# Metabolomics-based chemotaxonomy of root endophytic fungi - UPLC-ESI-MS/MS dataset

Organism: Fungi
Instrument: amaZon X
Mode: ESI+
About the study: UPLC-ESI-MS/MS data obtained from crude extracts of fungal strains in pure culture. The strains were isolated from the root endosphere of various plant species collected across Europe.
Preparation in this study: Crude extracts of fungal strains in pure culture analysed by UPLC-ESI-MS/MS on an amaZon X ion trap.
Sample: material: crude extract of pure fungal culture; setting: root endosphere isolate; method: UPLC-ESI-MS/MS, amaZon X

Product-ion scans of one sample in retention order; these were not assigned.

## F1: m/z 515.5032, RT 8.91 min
189.022|0.090  269.194|0.089  289.217|0.120  304.929|0.104  327.178|0.084  385.109|0.094  388.149|0.124  396.058|0.170  419.210|0.087  471.197|0.121
479.134|0.117  487.223|1.000  488.239|0.692  489.195|0.160

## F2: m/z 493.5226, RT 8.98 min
219.078|0.057  247.104|0.046  267.126|0.049  287.073|0.095  301.128|0.064  346.167|0.354  347.136|0.090  349.175|0.105  394.154|0.861  395.152|0.244
448.214|0.252  449.187|0.055  465.242|1.000  466.248|0.258

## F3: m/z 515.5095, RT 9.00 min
309.127|0.313  363.366|0.087  367.233|0.115  379.959|0.157  381.941|0.084  388.074|0.084  444.157|0.093  487.253|1.000  488.206|0.237  495.895|0.130
497.082|0.153  497.305|0.261  498.321|0.147  499.217|0.148

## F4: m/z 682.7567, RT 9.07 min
352.126|0.064  495.226|0.081  496.169|0.035  511.316|0.037  513.193|1.000  514.182|0.269  515.153|0.036  629.307|0.033  646.349|0.132  647.345|0.251
648.308|0.056  664.314|0.056  665.280|0.135  666.341|0.054

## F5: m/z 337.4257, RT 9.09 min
163.037|0.105  217.121|0.106  221.978|0.113  235.203|0.265  243.154|0.198  249.083|0.081  252.022|0.086  261.170|0.748  278.273|0.314  279.186|0.162
296.218|0.582  302.225|0.104  319.187|1.000  320.224|0.462

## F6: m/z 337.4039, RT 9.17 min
141.099|0.032  151.047|0.039  165.058|0.041  261.261|0.072  277.170|0.034  301.108|0.033  302.229|0.033  308.169|0.036  317.136|0.074  318.201|0.062
319.186|1.000  320.201|0.131  326.703|0.111  327.149|0.112

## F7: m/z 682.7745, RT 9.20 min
513.214|0.095  514.226|0.049  515.168|0.046  599.252|0.098  621.393|0.033  623.199|0.034  637.160|0.028  645.233|0.045  646.427|0.032  647.334|0.046
663.373|0.117  664.292|0.099  665.281|1.000  666.258|0.290

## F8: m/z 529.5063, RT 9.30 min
354.173|0.161  383.252|0.088  410.149|0.100  415.208|0.061  443.146|0.050  481.980|0.058  494.094|0.048  500.224|0.063  501.244|1.000  502.276|0.359
509.093|0.060  511.034|0.107  511.375|0.052  523.628|0.086

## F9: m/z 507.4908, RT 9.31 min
267.104|0.054  295.072|0.056  315.166|0.106  360.164|0.347  361.182|0.076  394.124|0.486  395.189|0.126  408.173|0.577  409.166|0.119  462.188|0.149
463.223|0.070  479.246|1.000  480.258|0.276  489.205|0.132

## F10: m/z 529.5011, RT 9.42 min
402.150|0.362  411.195|0.270  443.257|0.305  444.171|0.302  456.362|0.440  484.171|0.249  485.215|0.279  501.189|0.925  502.242|0.333  509.997|0.238
510.307|0.277  511.330|1.000  512.354|0.798  513.328|0.416

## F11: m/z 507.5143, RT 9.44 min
315.271|0.068  349.219|0.071  360.144|0.333  394.154|0.538  395.103|0.096  408.098|0.318  434.364|0.109  449.043|0.061  462.152|0.162  463.222|0.082
479.219|0.731  480.247|0.288  489.219|1.000  490.258|0.300

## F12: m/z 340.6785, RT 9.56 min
109.089|0.023  155.141|1.000  156.043|0.059  186.225|0.393  187.211|0.041  203.027|0.030  205.055|0.027  270.928|0.040  293.079|0.034  294.991|0.029
321.157|0.123  322.266|0.079  323.169|0.029  338.242|0.028

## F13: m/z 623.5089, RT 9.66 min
351.142|0.050  369.117|0.471  370.081|0.046  405.124|0.056  423.193|1.000  424.178|0.152  441.192|0.174  477.196|0.550  495.205|0.550  496.195|0.068
551.166|0.964  552.187|0.268  569.173|0.653  570.184|0.108

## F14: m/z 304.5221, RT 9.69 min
161.062|0.030  187.113|0.030  212.219|1.000  213.182|0.061  225.082|0.084  232.972|0.053  239.041|0.039  243.085|0.043  244.209|0.046  257.129|0.135
261.186|0.075  267.163|0.118  285.244|0.273  286.113|0.076

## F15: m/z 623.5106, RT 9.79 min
351.183|0.148  369.134|0.615  423.158|1.000  477.189|0.508  495.249|0.531  496.207|0.142  551.215|0.779  552.114|0.349  569.170|0.801  570.153|0.250
593.434|0.145  604.305|0.260  605.316|0.255  607.309|0.186

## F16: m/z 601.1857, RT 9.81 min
201.027|0.043  329.163|0.021  401.169|0.166  461.253|0.023  511.248|0.041  529.259|0.046  537.751|0.024  539.285|0.019  566.251|0.039  581.209|0.044
582.366|0.073  583.272|0.104  584.185|0.042  599.241|1.000

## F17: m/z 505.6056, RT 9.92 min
299.189|0.503  332.108|0.061  340.339|0.046  348.230|0.071  349.127|0.814  350.121|0.112  375.203|0.041  377.141|0.043  461.330|0.039  486.261|0.088
487.190|0.129  488.187|0.099  489.190|1.000  490.153|0.039

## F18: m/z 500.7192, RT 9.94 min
154.082|0.349  171.073|0.534  172.134|0.060  226.057|0.055  244.102|0.091  439.182|0.045  465.330|0.070  469.366|0.134  470.312|0.044  471.765|0.049
481.199|0.049  482.347|1.000  483.376|0.887  484.315|0.234

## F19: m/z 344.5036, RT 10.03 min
102.094|0.566  118.120|0.032  120.100|1.000  121.118|0.105  181.053|0.018  186.196|0.022  245.147|0.016  268.263|0.054  279.897|0.028  282.303|0.035
294.303|0.018  300.296|0.799  301.365|0.145  325.237|0.024

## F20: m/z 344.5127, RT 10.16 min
102.112|0.664  184.131|0.219  186.193|1.000  187.233|0.307  240.182|0.466  245.087|0.134  272.021|0.198  300.289|0.941  306.967|0.198  325.195|0.273
326.294|0.178  327.069|0.136  334.116|0.140  342.333|0.633

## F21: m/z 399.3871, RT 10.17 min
143.025|0.030  199.032|0.464  200.044|0.021  296.283|0.024  299.118|1.000  300.096|0.112  341.215|0.031  381.213|0.020  383.085|0.012

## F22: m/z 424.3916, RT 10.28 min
184.096|0.144  256.278|0.056  322.280|0.979  326.326|0.088  339.194|0.055  377.227|0.057  378.173|0.061  389.192|0.075  404.133|0.069  405.219|0.203
406.272|1.000  406.960|0.055  407.256|0.715  408.175|0.051

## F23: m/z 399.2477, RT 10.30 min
142.141|0.095  199.039|0.542  296.295|0.482  297.243|0.063  299.127|1.000  300.076|0.102  301.096|0.285  311.038|0.096  341.145|0.223  379.309|0.143
380.310|0.155  381.323|0.105  382.040|0.098  389.702|0.064

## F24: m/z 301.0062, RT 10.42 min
130.160|0.070  170.904|0.144  171.185|0.108  175.022|0.073  188.938|0.145  200.866|0.105  215.178|0.062  229.147|0.057  244.992|1.000  246.053|0.055
272.990|0.078  282.161|0.101  283.292|0.094  284.053|0.061

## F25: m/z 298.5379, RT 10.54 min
137.112|0.234  181.050|0.388  186.991|0.222  219.012|0.705  259.710|0.467  261.294|0.331  263.168|0.514  271.240|0.298  279.137|1.000  279.267|0.286
281.289|0.295  281.945|0.178  282.912|0.327  285.052|0.353

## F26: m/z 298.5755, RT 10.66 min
147.021|0.061  179.053|0.068  185.076|0.078  226.272|0.081  233.209|0.065  256.266|0.097  268.283|1.000  277.204|0.167  278.147|0.095  279.125|0.340
280.143|0.105  281.266|0.282  282.071|0.066  282.347|0.080

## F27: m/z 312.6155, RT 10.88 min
121.052|0.262  137.085|0.267  180.957|0.289  200.022|0.289  213.117|0.735  231.184|0.950  253.161|0.306  273.011|0.368  276.057|0.643  279.127|0.499
283.209|0.324  284.116|0.404  285.304|0.276  293.138|1.000

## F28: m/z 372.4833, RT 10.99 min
120.159|1.000  121.129|0.132  133.076|0.076  181.054|0.077  237.022|0.080  319.264|0.249  325.402|0.154  328.329|0.996  335.237|0.138  337.236|0.326
353.257|0.556  354.148|0.168  354.370|0.117  355.197|0.168

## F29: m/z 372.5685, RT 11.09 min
120.114|0.229  203.162|0.040  247.296|0.035  259.019|0.049  268.219|0.088  283.176|0.046  311.182|0.046  315.301|0.036  326.151|0.032  328.383|0.277
335.334|0.062  353.226|1.000  354.293|0.225  361.669|0.047

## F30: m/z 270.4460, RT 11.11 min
102.121|0.344  125.069|0.058  128.147|0.040  158.102|1.000  159.044|0.039  183.058|0.070  187.011|0.061  205.075|0.086  206.022|0.046  214.171|0.162
227.066|0.052  251.104|0.156  253.217|0.086  254.274|0.073
